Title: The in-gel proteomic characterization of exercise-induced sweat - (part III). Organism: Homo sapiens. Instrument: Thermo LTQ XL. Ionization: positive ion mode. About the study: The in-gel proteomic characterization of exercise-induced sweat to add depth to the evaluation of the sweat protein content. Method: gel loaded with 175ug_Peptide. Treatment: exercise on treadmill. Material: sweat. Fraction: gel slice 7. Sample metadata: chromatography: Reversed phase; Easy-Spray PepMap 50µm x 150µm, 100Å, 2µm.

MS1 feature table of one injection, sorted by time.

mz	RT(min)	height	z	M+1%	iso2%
367.837	5.48	6.9e2	-	-	-
387.909	5.50	4.9e2	-	-	-
401.802	5.50	4.5e2	-	-	-
404.961	5.50	4.5e2	-	-	-
372.835	5.60	5.3e2	-	-	-
424.802	5.65	6.7e2	-	-	-
352.860	5.65	3.9e2	-	-	-
399.804	5.67	6.9e2	-	-	-
379.830	5.67	6.3e2	-	-	-
378.896	5.67	4.9e2	-	-	-
386.894	5.70	4.2e2	-	-	-
465.788	5.83	5.8e2	-	-	-
466.862	5.83	3.8e2	-	-	-
403.814	5.85	6.9e2	-	-	-
478.835	5.87	6.1e2	-	-	-
446.863	5.87	5.8e2	-	-	-
383.807	5.87	5.4e2	-	-	-
380.880	5.87	5.2e2	-	-	-
386.855	5.90	6.8e2	-	-	-
353.872	5.90	6.1e2	-	-	-
394.843	6.03	8.5e2	-	-	-
388.893	6.03	7.3e2	-	-	-
432.857	6.05	6.7e2	-	-	-
352.922	6.05	5.0e2	-	-	-
353.835	6.05	2.9e2	-	-	-
396.836	6.08	6.1e2	-	-	-
394.845	6.14	5.2e2	-	-	-
370.867	6.14	4.2e2	-	-	-
353.801	6.14	3.2e2	-	-	-
418.868	6.18	7.4e2	-	-	-
416.861	6.18	5.4e2	-	-	-
371.944	6.18	5.4e2	-	-	-
358.873	6.18	4.8e2	-	-	-
367.837	6.18	4.3e2	-	-	-
488.795	6.20	4.8e2	-	-	-
430.839	6.20	4.3e2	-	-	-
528.787	6.20	4.2e2	-	-	-
512.811	6.20	3.4e2	-	-	-
353.872	6.22	4.5e2	-	-	-
362.862	6.22	3.2e2	-	-	-
